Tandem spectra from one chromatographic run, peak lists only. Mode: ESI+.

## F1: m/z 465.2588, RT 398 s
| m/z | rel. int. |
|---|---|
| 192.8734 | 15 |
| 217.1345 | 13 |
| 309.0079 | 13 |
| 365.1345 | 15 |
| 383.1645 | 12 |
| 385.2910 | 100 |
| 386.2934 | 18 |
| 388.3351 | 16 |
| 405.2516 | 14 |
| 423.1483 | 14 |
| 424.1731 | 15 |
| 437.1819 | 12 |
| 442.1985 | 19 |
| 445.3053 | 13 |

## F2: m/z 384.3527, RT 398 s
| m/z | rel. int. |
|---|---|
| 115.0726 | 38 |
| 171.9466 | 43 |
| 227.1399 | 39 |
| 254.2503 | 42 |
| 261.8308 | 30 |
| 283.2605 | 100 |
| 284.2608 | 47 |
| 315.7444 | 35 |
| 324.3218 | 49 |
| 325.1611 | 32 |
| 339.1918 | 31 |
| 342.3185 | 32 |
| 355.2124 | 37 |
| 373.6812 | 37 |

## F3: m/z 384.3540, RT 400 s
| m/z | rel. int. |
|---|---|
| 111.0330 | 13 |
| 136.0132 | 16 |
| 242.9104 | 22 |
| 276.8193 | 17 |
| 281.1478 | 23 |
| 282.2502 | 14 |
| 283.2621 | 100 |
| 284.2668 | 13 |
| 302.9817 | 16 |
| 305.1682 | 17 |
| 317.1931 | 14 |
| 337.1682 | 18 |
| 360.2234 | 21 |
| 369.3009 | 19 |

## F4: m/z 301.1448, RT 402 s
| m/z | rel. int. |
|---|---|
| 97.0587 | 12 |
| 121.0981 | 10 |
| 168.7956 | 10 |
| 189.0124 | 12 |
| 190.0290 | 11 |
| 199.0704 | 7 |
| 224.2041 | 10 |
| 227.1403 | 10 |
| 245.0743 | 9 |
| 245.2239 | 11 |
| 249.2548 | 7 |
| 264.2070 | 8 |
| 299.0522 | 10 |
| 301.1411 | 100 |

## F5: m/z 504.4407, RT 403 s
| m/z | rel. int. |
|---|---|
| 183.1157 | 63 |
| 267.8006 | 62 |
| 311.2924 | 100 |
| 313.2796 | 67 |
| 371.1622 | 70 |
| 382.2334 | 86 |
| 398.3106 | 64 |
| 407.3340 | 64 |
| 429.3297 | 62 |
| 429.3568 | 69 |
| 439.1434 | 67 |
| 444.1938 | 70 |
| 451.8317 | 62 |
| 482.1947 | 77 |

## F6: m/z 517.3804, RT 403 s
| m/z | rel. int. |
|---|---|
| 174.8930 | 28 |
| 227.1163 | 19 |
| 245.0712 | 19 |
| 245.1382 | 30 |
| 263.1405 | 26 |
| 311.2677 | 23 |
| 318.9893 | 22 |
| 327.2467 | 21 |
| 331.1686 | 21 |
| 344.2182 | 24 |
| 483.8555 | 24 |
| 514.6281 | 25 |
| 515.3657 | 32 |
| 517.3745 | 100 |

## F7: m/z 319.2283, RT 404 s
| m/z | rel. int. |
|---|---|
| 159.0867 | 10 |
| 169.1885 | 13 |
| 186.1632 | 11 |
| 235.1035 | 12 |
| 319.2237 | 100 |

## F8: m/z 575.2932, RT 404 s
| m/z | rel. int. |
|---|---|
| 123.1168 | 70 |
| 142.9376 | 100 |
| 165.0869 | 62 |
| 249.9491 | 56 |
| 275.0961 | 66 |
| 305.9120 | 52 |
| 311.2545 | 53 |
| 319.2232 | 51 |
| 365.1331 | 51 |
| 455.3574 | 52 |
| 471.3241 | 51 |
| 495.3066 | 53 |
| 538.3275 | 60 |
| 539.3300 | 71 |

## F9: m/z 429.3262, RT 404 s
| m/z | rel. int. |
|---|---|
| 97.9625 | 13 |
| 105.0706 | 13 |
| 113.0764 | 14 |
| 121.0988 | 13 |
| 309.2825 | 20 |
| 310.2792 | 23 |
| 324.1818 | 13 |
| 324.3229 | 100 |
| 325.3295 | 50 |
| 326.3287 | 20 |
| 363.2207 | 14 |
| 387.8133 | 13 |
| 417.4706 | 13 |
| 427.3919 | 30 |

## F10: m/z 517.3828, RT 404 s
| m/z | rel. int. |
|---|---|
| 157.0896 | 87 |
| 222.9642 | 91 |
| 255.2731 | 77 |
| 324.3000 | 77 |
| 371.1651 | 83 |
| 407.3657 | 87 |
| 433.2991 | 81 |
| 455.2003 | 100 |
| 458.7743 | 81 |
| 459.2519 | 77 |
| 478.2070 | 75 |
| 479.1912 | 81 |
| 482.3391 | 81 |
| 515.2816 | 85 |

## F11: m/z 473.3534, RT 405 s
| m/z | rel. int. |
|---|---|
| 115.9601 | 84 |
| 126.9512 | 100 |
| 127.9151 | 72 |
| 170.0540 | 92 |
| 248.1113 | 77 |
| 309.2731 | 56 |
| 334.1658 | 62 |
| 345.1961 | 67 |
| 371.1568 | 64 |
| 385.3238 | 89 |
| 386.1877 | 72 |
| 425.3515 | 66 |
| 441.2646 | 74 |
| 466.8319 | 80 |

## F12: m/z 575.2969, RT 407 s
| m/z | rel. int. |
|---|---|
| 125.9377 | 58 |
| 133.0834 | 53 |
| 200.9448 | 50 |
| 229.0759 | 49 |
| 251.1624 | 70 |
| 283.1133 | 49 |
| 365.1400 | 55 |
| 441.8808 | 58 |
| 448.2337 | 51 |
| 455.3293 | 100 |
| 474.3201 | 51 |
| 487.2554 | 61 |
| 495.3901 | 91 |
| 573.4663 | 51 |

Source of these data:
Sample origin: Homo sapiens
MS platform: maXis
Clinical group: healthy
Extract: ethanol-water (1:1)
Method: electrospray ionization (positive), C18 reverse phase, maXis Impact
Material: skin swab
Title: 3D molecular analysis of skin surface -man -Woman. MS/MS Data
